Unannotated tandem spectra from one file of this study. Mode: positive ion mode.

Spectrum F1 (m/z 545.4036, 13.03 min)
| MZ | I |
| --- | --- |
| 100.1151 | 12 |
| 121.0658 | 12 |
| 142.9396 | 9 |
| 146.1141 | 17 |
| 309.1911 | 10 |
| 357.1989 | 11 |
| 385.1982 | 10 |
| 403.2412 | 15 |
| 411.1302 | 10 |
| 423.3441 | 11 |
| 459.2859 | 12 |
| 479.2111 | 10 |
| 529.3596 | 15 |
| 529.3741 | 12 |
| 529.3850 | 9 |
| 543.2879 | 12 |
| 543.3027 | 10 |
| 545.4042 | 100 |

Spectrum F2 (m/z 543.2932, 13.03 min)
| MZ | I |
| --- | --- |
| 105.0719 | 9 |
| 130.1590 | 11 |
| 131.0078 | 9 |
| 133.0870 | 12 |
| 134.0915 | 10 |
| 142.9396 | 20 |
| 146.1237 | 6 |
| 200.1736 | 13 |
| 349.2957 | 4 |
| 371.2370 | 6 |
| 407.2240 | 3 |
| 421.2301 | 5 |
| 525.3641 | 6 |
| 541.3817 | 4 |
| 543.2879 | 16 |
| 543.2916 | 49 |
| 543.2953 | 100 |
| 543.2990 | 41 |

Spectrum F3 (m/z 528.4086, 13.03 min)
| MZ | I |
| --- | --- |
| 133.0851 | 19 |
| 133.0870 | 39 |
| 133.0888 | 33 |
| 229.2377 | 25 |
| 273.2421 | 37 |
| 371.2370 | 26 |
| 461.2319 | 22 |
| 461.2455 | 19 |
| 462.1521 | 19 |
| 511.3758 | 26 |
| 511.3830 | 60 |
| 511.3865 | 55 |
| 511.3937 | 24 |
| 512.3876 | 32 |
| 512.3912 | 22 |
| 513.3897 | 22 |
| 528.4110 | 28 |
| 528.4147 | 100 |

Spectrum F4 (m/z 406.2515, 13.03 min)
| MZ | I |
| --- | --- |
| 118.0678 | 7 |
| 119.0848 | 6 |
| 129.0705 | 8 |
| 167.0922 | 5 |
| 168.0782 | 6 |
| 181.0948 | 6 |
| 195.1063 | 8 |
| 196.1141 | 5 |
| 196.1163 | 29 |
| 196.1208 | 8 |
| 390.2171 | 5 |
| 391.2260 | 8 |
| 391.2323 | 3 |
| 406.2551 | 100 |

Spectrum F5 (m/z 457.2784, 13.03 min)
| MZ | I |
| --- | --- |
| 101.0597 | 28 |
| 107.0885 | 10 |
| 111.0543 | 4 |
| 123.0824 | 6 |
| 131.0711 | 7 |
| 215.1300 | 6 |
| 245.1152 | 9 |
| 248.0981 | 8 |
| 256.0486 | 4 |
| 289.1425 | 5 |
| 291.0886 | 7 |
| 357.1840 | 7 |
| 397.1589 | 3 |
| 442.3094 | 7 |
| 457.2731 | 24 |
| 457.2765 | 77 |
| 457.2798 | 100 |
| 457.2832 | 48 |

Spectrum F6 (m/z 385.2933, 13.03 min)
| MZ | I |
| --- | --- |
| 171.1054 | 16 |
| 385.2943 | 100 |

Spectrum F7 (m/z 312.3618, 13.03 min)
| MZ | I |
| --- | --- |
| 296.3398 | 4 |
| 312.3613 | 63 |
| 312.3641 | 100 |

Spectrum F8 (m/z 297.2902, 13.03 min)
| MZ | I |
| --- | --- |
| 102.1301 | 31 |
| 156.1764 | 28 |
| 186.2238 | 100 |
| 186.2281 | 24 |
| 254.2842 | 26 |
| 256.2915 | 18 |
| 297.2900 | 83 |

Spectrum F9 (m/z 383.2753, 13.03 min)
| MZ | I |
| --- | --- |
| 123.9482 | 25 |
| 248.9326 | 44 |
| 313.1662 | 24 |
| 383.2745 | 34 |
| 383.2776 | 42 |
| 383.2807 | 100 |

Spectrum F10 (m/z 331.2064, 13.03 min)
| MZ | I |
| --- | --- |
| 198.9993 | 30 |
| 234.1083 | 45 |
| 243.1399 | 43 |
| 247.0612 | 13 |
| 291.1614 | 40 |
| 331.2015 | 47 |
| 331.2044 | 58 |
| 331.2073 | 100 |
| 331.2102 | 84 |

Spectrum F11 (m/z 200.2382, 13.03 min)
| MZ | I |
| --- | --- |
| 114.1295 | 1 |
| 116.1439 | 5 |
| 116.1456 | 10 |
| 117.1475 | 1 |
| 200.2385 | 90 |
| 200.2407 | 100 |

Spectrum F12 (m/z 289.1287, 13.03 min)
| MZ | I |
| --- | --- |
| 256.0486 | 5 |
| 289.1264 | 77 |
| 289.1291 | 100 |

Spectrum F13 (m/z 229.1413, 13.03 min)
| MZ | I |
| --- | --- |
| 189.0117 | 10 |
| 229.1420 | 19 |
| 229.1444 | 100 |

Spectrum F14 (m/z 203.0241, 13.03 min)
| MZ | I |
| --- | --- |
| 97.9903 | 2 |
| 98.0607 | 100 |
| 103.9572 | 23 |
| 131.9645 | 15 |
| 180.0140 | 27 |
| 190.0037 | 91 |
| 190.0080 | 60 |
| 191.0114 | 13 |
| 192.0042 | 13 |

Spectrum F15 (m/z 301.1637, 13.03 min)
| MZ | I |
| --- | --- |
| 98.9201 | 19 |
| 147.9998 | 23 |
| 156.9515 | 19 |
| 186.0146 | 17 |
| 199.0573 | 23 |
| 201.1295 | 3 |
| 203.0727 | 4 |
| 217.1139 | 21 |
| 232.9781 | 24 |
| 233.0770 | 11 |
| 233.0794 | 22 |
| 244.9420 | 16 |
| 301.1607 | 55 |
| 301.1634 | 100 |
| 301.1662 | 48 |

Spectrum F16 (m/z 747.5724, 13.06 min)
| MZ | I |
| --- | --- |
| 95.0884 | 19 |
| 722.6364 | 3 |
| 745.5334 | 14 |
| 745.5852 | 18 |
| 747.5627 | 56 |
| 747.5757 | 100 |

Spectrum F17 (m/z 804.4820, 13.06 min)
| MZ | I |
| --- | --- |
| 105.0687 | 23 |
| 105.0703 | 19 |
| 105.0719 | 75 |
| 106.0363 | 25 |
| 121.0658 | 31 |
| 121.0779 | 25 |
| 131.0747 | 20 |
| 133.0870 | 43 |
| 133.0888 | 71 |
| 133.0906 | 40 |
| 149.0976 | 17 |
| 177.1126 | 21 |
| 219.1374 | 22 |
| 533.3811 | 19 |
| 787.4556 | 19 |
| 804.4819 | 38 |
| 804.4865 | 18 |
| 804.4909 | 100 |

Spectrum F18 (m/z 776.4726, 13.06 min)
| MZ | I |
| --- | --- |
| 105.0703 | 97 |
| 105.0719 | 97 |
| 106.0721 | 40 |
| 177.1126 | 49 |
| 276.0811 | 26 |
| 353.2169 | 24 |
| 357.8712 | 27 |
| 476.1476 | 21 |
| 507.1464 | 16 |
| 551.3214 | 27 |
| 643.3154 | 28 |
| 655.3797 | 21 |
| 708.0801 | 30 |
| 759.4396 | 43 |
| 759.4527 | 15 |
| 776.4745 | 57 |
| 776.4789 | 100 |
| 776.4833 | 30 |

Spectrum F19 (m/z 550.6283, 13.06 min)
| MZ | I |
| --- | --- |
| 499.8490 | 3 |
| 550.6277 | 58 |
| 550.6351 | 100 |

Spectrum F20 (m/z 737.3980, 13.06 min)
| MZ | I |
| --- | --- |
| 123.1175 | 18 |
| 127.0373 | 12 |
| 130.0256 | 17 |
| 141.0866 | 17 |
| 143.0662 | 14 |
| 156.0777 | 12 |
| 339.1778 | 13 |
| 607.3896 | 5 |
| 614.2439 | 12 |
| 735.3938 | 5 |
| 735.4023 | 13 |
| 735.5052 | 19 |
| 735.5395 | 7 |
| 737.3922 | 33 |
| 737.3964 | 31 |
| 737.4007 | 100 |
| 737.4050 | 55 |

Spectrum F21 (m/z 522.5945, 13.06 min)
| MZ | I |
| --- | --- |
| 522.1201 | 1 |
| 522.5752 | 5 |
| 522.5933 | 37 |
| 522.5969 | 77 |
| 522.6005 | 100 |
| 522.6041 | 42 |
| 522.6257 | 6 |

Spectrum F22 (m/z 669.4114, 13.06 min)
| MZ | I |
| --- | --- |
| 101.0597 | 69 |
| 101.0613 | 85 |
| 101.0629 | 30 |
| 101.0676 | 23 |
| 105.0735 | 32 |
| 133.0906 | 17 |
| 134.0915 | 15 |
| 173.1164 | 16 |
| 173.1206 | 24 |
| 246.1827 | 18 |
| 577.4714 | 15 |
| 620.4397 | 15 |
| 652.4823 | 23 |
| 657.4567 | 16 |
| 665.4184 | 23 |
| 667.4500 | 19 |
| 669.4152 | 100 |
| 669.4193 | 72 |

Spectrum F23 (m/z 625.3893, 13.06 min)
| MZ | I |
| --- | --- |
| 105.0719 | 8 |
| 133.0888 | 9 |
| 141.0528 | 10 |
| 173.1185 | 10 |
| 186.0879 | 7 |
| 439.1478 | 7 |
| 455.2478 | 7 |
| 593.3307 | 12 |
| 609.3463 | 7 |
| 611.3257 | 6 |
| 611.3647 | 8 |
| 623.3480 | 9 |
| 623.4348 | 19 |
| 623.4624 | 7 |
| 625.3855 | 22 |
| 625.3895 | 75 |
| 625.3934 | 100 |
| 625.3973 | 37 |

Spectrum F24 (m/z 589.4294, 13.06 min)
| MZ | I |
| --- | --- |
| 187.0982 | 32 |
| 291.2369 | 31 |
| 336.2622 | 22 |
| 447.2652 | 20 |
| 453.2977 | 19 |
| 454.1594 | 17 |
| 455.1231 | 19 |
| 455.2276 | 48 |
| 475.2274 | 23 |
| 523.1642 | 24 |
| 529.3159 | 12 |
| 573.4002 | 42 |
| 573.4040 | 24 |
| 589.4225 | 32 |
| 589.4263 | 46 |
| 589.4302 | 84 |
| 589.4340 | 65 |
| 589.4379 | 100 |

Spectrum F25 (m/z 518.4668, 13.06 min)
| MZ | I |
| --- | --- |
| 97.1038 | 4 |
| 99.0601 | 1 |
| 130.1590 | 3 |
| 136.1157 | 4 |
| 198.1531 | 9 |
| 198.1732 | 3 |
| 209.1710 | 4 |
| 211.1825 | 5 |
| 211.1848 | 5 |
| 212.1780 | 5 |
| 212.1872 | 3 |
| 403.2317 | 5 |
| 476.4856 | 5 |
| 518.4687 | 27 |
| 518.4723 | 100 |

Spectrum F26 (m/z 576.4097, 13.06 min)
| MZ | I |
| --- | --- |
| 107.0853 | 20 |
| 119.0900 | 13 |
| 133.0906 | 15 |
| 147.0823 | 16 |
| 149.0976 | 17 |
| 163.1145 | 16 |
| 167.1106 | 25 |
| 211.1342 | 14 |
| 373.1943 | 18 |
| 508.1433 | 15 |
| 559.3875 | 20 |
| 560.3746 | 15 |
| 560.3896 | 16 |
| 576.4011 | 19 |
| 576.4048 | 18 |
| 576.4087 | 41 |
| 576.4125 | 84 |
| 576.4163 | 100 |

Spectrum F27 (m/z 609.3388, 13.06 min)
| MZ | I |
| --- | --- |
| 121.0901 | 1 |
| 609.3424 | 100 |

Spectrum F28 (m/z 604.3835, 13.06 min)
| MZ | I |
| --- | --- |
| 99.0459 | 14 |
| 112.0490 | 12 |
| 121.0658 | 78 |
| 163.0741 | 43 |
| 164.0968 | 12 |
| 177.1294 | 100 |
| 178.1319 | 21 |
| 207.1055 | 35 |
| 263.1676 | 58 |
| 264.1709 | 14 |
| 475.2343 | 18 |
| 531.2992 | 30 |
| 532.2977 | 16 |
| 539.1631 | 13 |
| 589.3611 | 11 |
| 602.3915 | 13 |
| 604.3790 | 41 |
| 604.3868 | 49 |

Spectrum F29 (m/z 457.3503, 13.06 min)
| MZ | I |
| --- | --- |
| 96.0849 | 10 |
| 163.1105 | 9 |
| 321.1699 | 11 |
| 371.1639 | 2 |
| 417.2051 | 5 |
| 457.3474 | 37 |
| 457.3542 | 100 |

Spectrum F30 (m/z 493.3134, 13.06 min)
| MZ | I |
| --- | --- |
| 96.0555 | 9 |
| 112.0490 | 11 |
| 112.0507 | 9 |
| 127.0373 | 9 |
| 143.0643 | 8 |
| 155.0705 | 12 |
| 160.9721 | 4 |
| 171.0662 | 6 |
| 281.1401 | 11 |
| 407.1443 | 6 |
| 427.2091 | 8 |
| 493.3097 | 27 |
| 493.3132 | 35 |
| 493.3167 | 100 |
| 493.3202 | 59 |

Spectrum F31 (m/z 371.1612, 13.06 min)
| MZ | I |
| --- | --- |
| 99.0475 | 34 |
| 283.2612 | 56 |
| 283.2691 | 100 |
| 310.2980 | 21 |
| 371.1578 | 24 |
| 371.1609 | 79 |
| 371.1639 | 34 |

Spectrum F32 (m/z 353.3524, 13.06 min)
| MZ | I |
| --- | --- |
| 312.3306 | 17 |
| 336.2911 | 6 |
| 336.3317 | 4 |
| 337.3323 | 12 |
| 353.3506 | 65 |
| 353.3565 | 100 |

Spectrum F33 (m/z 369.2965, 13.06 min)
| MZ | I |
| --- | --- |
| 97.1022 | 11 |
| 270.3217 | 13 |
| 271.3151 | 12 |
| 369.2939 | 47 |
| 369.2970 | 38 |
| 369.3000 | 100 |

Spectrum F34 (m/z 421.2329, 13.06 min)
| MZ | I |
| --- | --- |
| 146.9846 | 1 |
| 146.9865 | 2 |
| 147.0593 | 1 |
| 198.1531 | 2 |
| 203.0457 | 1 |
| 203.0479 | 1 |
| 225.2001 | 1 |
| 309.1299 | 1 |
| 321.1388 | 1 |
| 321.1416 | 3 |
| 321.1444 | 4 |
| 321.1472 | 4 |
| 321.1501 | 1 |
| 321.1529 | 1 |
| 321.1614 | 2 |
| 322.1505 | 1 |
| 421.2334 | 100 |
| 421.2366 | 47 |

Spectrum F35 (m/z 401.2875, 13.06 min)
| MZ | I |
| --- | --- |
| 199.0751 | 5 |
| 199.0774 | 7 |
| 199.0818 | 1 |
| 200.0775 | 2 |
| 244.1019 | 3 |
| 300.1660 | 2 |
| 326.0195 | 4 |
| 370.1173 | 2 |
| 401.2857 | 48 |
| 401.2888 | 100 |
| 401.2920 | 73 |

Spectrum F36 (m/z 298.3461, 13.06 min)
| MZ | I |
| --- | --- |
| 95.0868 | 13 |
| 147.1187 | 8 |
| 153.1675 | 8 |
| 186.2216 | 19 |
| 186.2238 | 8 |
| 186.2281 | 10 |
| 226.2543 | 9 |
| 254.2817 | 4 |
| 254.2867 | 9 |
| 255.2452 | 8 |
| 298.3481 | 100 |

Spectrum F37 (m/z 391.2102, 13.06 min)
| MZ | I |
| --- | --- |
| 256.8965 | 8 |
| 350.0699 | 10 |
| 391.2072 | 27 |
| 391.2104 | 100 |
| 391.2135 | 28 |

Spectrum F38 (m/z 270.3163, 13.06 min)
| MZ | I |
| --- | --- |
| 186.2238 | 1 |
| 186.2259 | 1 |
| 270.3165 | 14 |
| 270.3191 | 100 |

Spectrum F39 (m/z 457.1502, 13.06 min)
| MZ | I |
| --- | --- |
| 98.9217 | 15 |
| 105.0719 | 18 |
| 107.9669 | 21 |
| 190.9044 | 15 |
| 234.8972 | 21 |
| 252.9629 | 8 |
| 252.9705 | 17 |
| 320.9547 | 18 |
| 322.9253 | 24 |
| 371.7944 | 20 |
| 388.8728 | 20 |
| 388.9383 | 17 |
| 457.1481 | 32 |
| 457.1515 | 100 |
| 457.1548 | 17 |

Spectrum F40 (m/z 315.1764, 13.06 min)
| MZ | I |
| --- | --- |
| 175.0994 | 18 |
| 196.9826 | 11 |
| 233.0456 | 9 |
| 235.0983 | 11 |
| 243.1252 | 14 |
| 254.0726 | 5 |
| 256.9370 | 13 |
| 315.1717 | 17 |
| 315.1745 | 19 |
| 315.1773 | 74 |
| 315.1801 | 100 |

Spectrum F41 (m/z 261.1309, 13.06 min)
| MZ | I |
| --- | --- |
| 127.0373 | 1 |
| 261.1284 | 25 |
| 261.1335 | 100 |

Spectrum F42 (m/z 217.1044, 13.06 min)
| MZ | I |
| --- | --- |
| 194.0284 | 5 |
| 217.1023 | 13 |
| 217.1069 | 100 |

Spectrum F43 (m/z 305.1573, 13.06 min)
| MZ | I |
| --- | --- |
| 112.9609 | 14 |
| 305.1530 | 15 |
| 305.1558 | 34 |
| 305.1585 | 47 |
| 305.1613 | 100 |

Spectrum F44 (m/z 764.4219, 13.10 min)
| MZ | I |
| --- | --- |
| 101.0724 | 14 |
| 101.0819 | 11 |
| 102.0886 | 12 |
| 102.1301 | 25 |
| 103.1291 | 12 |
| 200.2430 | 8 |
| 723.3970 | 83 |
| 723.4097 | 41 |
| 724.3961 | 65 |
| 724.4089 | 22 |
| 725.3959 | 100 |
| 725.4087 | 29 |
| 726.3922 | 18 |
| 726.4008 | 37 |
| 743.3991 | 8 |
| 762.5652 | 27 |
| 762.6220 | 8 |
| 764.4254 | 17 |

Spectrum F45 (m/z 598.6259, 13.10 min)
| MZ | I |
| --- | --- |
| 506.5594 | 2 |
| 538.5541 | 3 |
| 598.6314 | 100 |

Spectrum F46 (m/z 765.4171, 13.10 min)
| MZ | I |
| --- | --- |
| 184.1100 | 7 |
| 185.0826 | 5 |
| 497.1111 | 6 |
| 525.1938 | 5 |
| 600.2680 | 2 |
| 629.2960 | 5 |
| 633.0836 | 5 |
| 635.1290 | 4 |
| 749.4261 | 3 |
| 758.4775 | 1 |
| 763.4208 | 1 |
| 763.4645 | 6 |
| 763.4732 | 1 |
| 765.4088 | 13 |
| 765.4131 | 52 |
| 765.4175 | 100 |
| 765.4219 | 30 |
| 765.4263 | 63 |

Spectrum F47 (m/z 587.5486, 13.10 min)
| MZ | I |
| --- | --- |
| 128.1458 | 8 |
| 130.1590 | 34 |
| 130.1608 | 14 |
| 131.1633 | 6 |
| 200.2385 | 6 |
| 200.2407 | 8 |
| 335.2285 | 7 |
| 573.4759 | 5 |
| 587.5441 | 30 |
| 587.5479 | 70 |
| 587.5518 | 100 |
| 587.5556 | 38 |

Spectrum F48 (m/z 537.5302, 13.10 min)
| MZ | I |
| --- | --- |
| 299.3097 | 65 |
| 299.3124 | 31 |
| 537.5278 | 17 |
| 537.5351 | 100 |

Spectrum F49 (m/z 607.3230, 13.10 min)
| MZ | I |
| --- | --- |
| 200.2363 | 6 |
| 212.1228 | 5 |
| 401.1527 | 8 |
| 429.2530 | 6 |
| 439.1544 | 5 |
| 453.1732 | 5 |
| 469.1426 | 6 |
| 488.1742 | 6 |
| 529.4068 | 6 |
| 550.3237 | 8 |
| 591.4538 | 5 |
| 603.4936 | 6 |
| 605.3273 | 6 |
| 605.4206 | 5 |
| 605.4362 | 6 |
| 605.4440 | 7 |
| 605.5062 | 5 |
| 607.3235 | 100 |

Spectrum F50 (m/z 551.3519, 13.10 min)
| MZ | I |
| --- | --- |
| 101.0597 | 18 |
| 111.0426 | 20 |
| 142.0624 | 16 |
| 173.1164 | 17 |
| 185.0052 | 4 |
| 301.8988 | 20 |
| 385.1888 | 20 |
| 430.3046 | 20 |
| 435.3478 | 4 |
| 448.3119 | 10 |
| 485.2910 | 13 |
| 549.3454 | 7 |
| 551.3473 | 36 |
| 551.3510 | 21 |
| 551.3547 | 48 |
| 551.3584 | 100 |

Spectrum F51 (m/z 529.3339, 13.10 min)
| MZ | I |
| --- | --- |
| 101.0613 | 20 |
| 527.3907 | 5 |
| 527.3980 | 24 |
| 529.3304 | 42 |
| 529.3341 | 71 |
| 529.3378 | 100 |
| 529.3414 | 49 |

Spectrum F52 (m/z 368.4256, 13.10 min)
| MZ | I |
| --- | --- |
| 368.3865 | 7 |
| 368.3895 | 6 |
| 368.3925 | 2 |
| 368.3956 | 3 |
| 368.4229 | 26 |
| 368.4259 | 100 |
| 368.4290 | 58 |

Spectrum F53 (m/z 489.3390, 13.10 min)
| MZ | I |
| --- | --- |
| 98.0357 | 2 |
| 117.9802 | 3 |
| 148.0248 | 5 |
| 175.1266 | 3 |
| 402.1694 | 4 |
| 421.1588 | 3 |
| 487.3261 | 4 |
| 487.3331 | 5 |
| 489.3376 | 14 |
| 489.3411 | 58 |
| 489.3446 | 100 |

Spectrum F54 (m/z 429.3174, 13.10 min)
| MZ | I |
| --- | --- |
| 100.1135 | 6 |
| 130.1626 | 11 |
| 131.0910 | 9 |
| 161.1346 | 10 |
| 195.1261 | 8 |
| 271.1590 | 10 |
| 300.1551 | 8 |
| 303.1494 | 6 |
| 344.2226 | 2 |
| 344.2314 | 5 |
| 361.2633 | 2 |
| 367.2439 | 6 |
| 371.1609 | 8 |
| 371.2552 | 4 |
| 382.3068 | 4 |
| 429.3152 | 33 |
| 429.3185 | 80 |
| 429.3217 | 100 |

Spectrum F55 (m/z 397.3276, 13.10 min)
| MZ | I |
| --- | --- |
| 164.9969 | 16 |
| 355.1560 | 21 |
| 357.1511 | 31 |
| 375.1628 | 12 |
| 397.3322 | 100 |

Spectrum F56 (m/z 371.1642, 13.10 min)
| MZ | I |
| --- | --- |
| 288.1465 | 22 |
| 371.1639 | 100 |

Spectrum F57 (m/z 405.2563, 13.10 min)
| MZ | I |
| --- | --- |
| 109.1028 | 2 |
| 242.1824 | 5 |
| 362.2732 | 2 |
| 405.2588 | 44 |
| 405.2620 | 100 |

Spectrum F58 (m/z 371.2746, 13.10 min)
| MZ | I |
| --- | --- |
| 104.0507 | 8 |
| 104.0523 | 8 |
| 133.0888 | 58 |
| 133.0906 | 31 |
| 133.0924 | 100 |
| 136.0770 | 7 |
| 164.1069 | 9 |
| 164.1090 | 41 |
| 164.1110 | 6 |
| 165.0801 | 7 |
| 180.0564 | 6 |
| 192.1159 | 11 |
| 192.1181 | 17 |
| 302.1817 | 7 |
| 328.1000 | 6 |
| 371.2735 | 34 |
| 371.2766 | 48 |
| 371.2796 | 80 |

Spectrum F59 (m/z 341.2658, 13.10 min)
| MZ | I |
| --- | --- |
| 142.1585 | 9 |
| 147.0670 | 3 |
| 295.2744 | 5 |
| 299.2031 | 3 |
| 341.2648 | 25 |
| 341.2677 | 25 |
| 341.2707 | 100 |

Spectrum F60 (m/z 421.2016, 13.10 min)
| MZ | I |
| --- | --- |
| 286.1435 | 43 |
| 377.1888 | 7 |
| 388.1346 | 25 |
| 408.2163 | 15 |
| 421.2009 | 46 |
| 421.2074 | 100 |

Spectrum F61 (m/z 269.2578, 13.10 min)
| MZ | I |
| --- | --- |
| 97.1053 | 3 |
| 100.1151 | 20 |
| 102.1301 | 44 |
| 114.1295 | 30 |
| 184.2086 | 24 |
| 186.2238 | 100 |
| 187.2279 | 14 |
| 190.1910 | 4 |
| 226.2543 | 10 |
| 252.2371 | 7 |
| 269.2601 | 21 |

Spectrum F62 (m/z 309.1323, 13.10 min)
| MZ | I |
| --- | --- |
| 105.0768 | 5 |
| 119.0055 | 1 |
| 171.1096 | 5 |
| 181.0501 | 8 |
| 231.0669 | 2 |
| 309.1327 | 100 |
| 309.1355 | 28 |

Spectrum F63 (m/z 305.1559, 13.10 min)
| MZ | I |
| --- | --- |
| 147.8460 | 1 |
| 158.9674 | 5 |
| 170.9649 | 9 |
| 193.9910 | 7 |
| 220.9894 | 5 |
| 221.0105 | 7 |
| 305.1558 | 27 |
| 305.1585 | 100 |

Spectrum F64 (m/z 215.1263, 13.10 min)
| MZ | I |
| --- | --- |
| 198.0731 | 9 |
| 215.1253 | 31 |
| 215.1277 | 100 |
| 215.1300 | 40 |

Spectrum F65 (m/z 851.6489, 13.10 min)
| MZ | I |
| --- | --- |
| 98.9201 | 9 |
| 157.1357 | 15 |
| 189.0660 | 16 |
| 233.0818 | 15 |
| 241.1923 | 9 |
| 270.3191 | 9 |
| 272.0783 | 12 |
| 302.0526 | 15 |
| 457.3643 | 8 |
| 479.4775 | 10 |
| 559.5221 | 9 |
| 587.5518 | 15 |
| 783.5582 | 10 |
| 849.6331 | 10 |
| 849.6423 | 10 |
| 851.6472 | 44 |
| 851.6518 | 13 |
| 851.6564 | 100 |

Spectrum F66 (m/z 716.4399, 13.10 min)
| MZ | I |
| --- | --- |
| 105.0703 | 23 |
| 105.0719 | 100 |
| 117.0979 | 11 |
| 121.0675 | 12 |
| 131.0729 | 9 |
| 133.0851 | 10 |
| 133.0888 | 17 |
| 134.0934 | 11 |
| 147.0823 | 9 |
| 147.0842 | 10 |
| 149.0996 | 24 |
| 153.0932 | 10 |
| 184.9901 | 10 |
| 716.4306 | 19 |
| 716.4348 | 36 |
| 716.4391 | 71 |
| 716.4433 | 11 |
| 716.4475 | 9 |

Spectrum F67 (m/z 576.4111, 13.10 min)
| MZ | I |
| --- | --- |
| 133.1015 | 10 |
| 165.0923 | 8 |
| 173.0811 | 11 |
| 177.1294 | 8 |
| 255.1619 | 14 |
| 267.1897 | 13 |
| 372.1662 | 7 |
| 439.1544 | 7 |
| 447.2585 | 12 |
| 535.2660 | 10 |
| 541.2640 | 8 |
| 559.3838 | 35 |
| 559.3875 | 11 |
| 561.4001 | 8 |
| 576.4048 | 15 |
| 576.4087 | 57 |
| 576.4125 | 100 |
| 576.4163 | 23 |

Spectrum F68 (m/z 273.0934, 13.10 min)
| MZ | I |
| --- | --- |
| 233.8593 | 38 |
| 245.1028 | 40 |
| 273.0906 | 24 |
| 273.0932 | 100 |
| 273.0959 | 94 |

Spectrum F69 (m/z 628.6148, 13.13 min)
| MZ | I |
| --- | --- |
| 123.1175 | 6 |
| 626.5914 | 10 |
| 628.6144 | 100 |

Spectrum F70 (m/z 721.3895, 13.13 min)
| MZ | I |
| --- | --- |
| 125.0609 | 5 |
| 127.0391 | 3 |
| 130.1590 | 3 |
| 141.0547 | 4 |
| 142.0624 | 5 |
| 186.0879 | 3 |
| 210.1389 | 3 |
| 214.9122 | 4 |
| 318.8942 | 5 |
| 585.3436 | 3 |
| 587.1534 | 5 |
| 604.2547 | 3 |
| 631.4067 | 2 |
| 654.4132 | 3 |
| 721.3837 | 13 |
| 721.3879 | 16 |
| 721.3922 | 33 |
| 721.3964 | 100 |

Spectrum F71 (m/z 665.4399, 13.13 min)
| MZ | I |
| --- | --- |
| 101.0629 | 23 |
| 233.1928 | 27 |
| 278.2304 | 32 |
| 289.2366 | 41 |
| 338.1135 | 26 |
| 500.1069 | 28 |
| 620.3885 | 24 |
| 645.4976 | 26 |
| 647.4383 | 44 |
| 649.5148 | 25 |
| 650.5220 | 23 |
| 651.4735 | 35 |
| 663.2963 | 25 |
| 663.4672 | 30 |
| 665.4347 | 90 |
| 665.4388 | 73 |
| 665.4429 | 74 |
| 665.4469 | 100 |

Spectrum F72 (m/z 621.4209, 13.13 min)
| MZ | I |
| --- | --- |
| 133.0870 | 9 |
| 145.1035 | 5 |
| 147.0861 | 15 |
| 149.0996 | 14 |
| 165.0963 | 10 |
| 233.1952 | 6 |
| 277.2218 | 11 |
| 331.1613 | 9 |
| 428.1111 | 9 |
| 487.2563 | 8 |
| 507.2959 | 10 |
| 555.2018 | 9 |
| 567.2450 | 13 |
| 603.4160 | 9 |
| 619.4403 | 12 |
| 619.7629 | 4 |
| 621.4123 | 36 |
| 621.4202 | 100 |

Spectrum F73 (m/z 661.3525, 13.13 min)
| MZ | I |
| --- | --- |
| 218.9176 | 5 |
| 488.1288 | 5 |
| 494.1384 | 6 |
| 511.1114 | 6 |
| 516.2294 | 6 |
| 523.2328 | 5 |
| 579.2767 | 7 |
| 591.3577 | 7 |
| 659.3422 | 6 |
| 659.3503 | 3 |
| 659.3584 | 4 |
| 659.3625 | 4 |
| 659.3706 | 7 |
| 659.4112 | 3 |
| 661.3483 | 18 |
| 661.3523 | 15 |
| 661.3564 | 44 |
| 661.3604 | 100 |

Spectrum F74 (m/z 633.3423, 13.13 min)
| MZ | I |
| --- | --- |
| 111.0426 | 4 |
| 112.0524 | 7 |
| 125.0644 | 9 |
| 128.0421 | 5 |
| 170.0920 | 8 |
| 170.0961 | 5 |
| 171.0662 | 7 |
| 171.1054 | 6 |
| 186.0858 | 10 |
| 411.2135 | 5 |
| 499.2697 | 7 |
| 585.3284 | 5 |
| 631.3035 | 6 |
| 633.3341 | 30 |
| 633.3381 | 44 |
| 633.3420 | 100 |
| 633.3460 | 26 |
| 633.3500 | 16 |

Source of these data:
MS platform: timsTOF fleX
Method: timsTOF fleX
Run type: blank
Title: TIMSCONVERT Raw Data LC-TIMS-MS/MS MALDI-TIMS-qTOF-DD MAALDI-TIMS-qTOF-IMS
Accession: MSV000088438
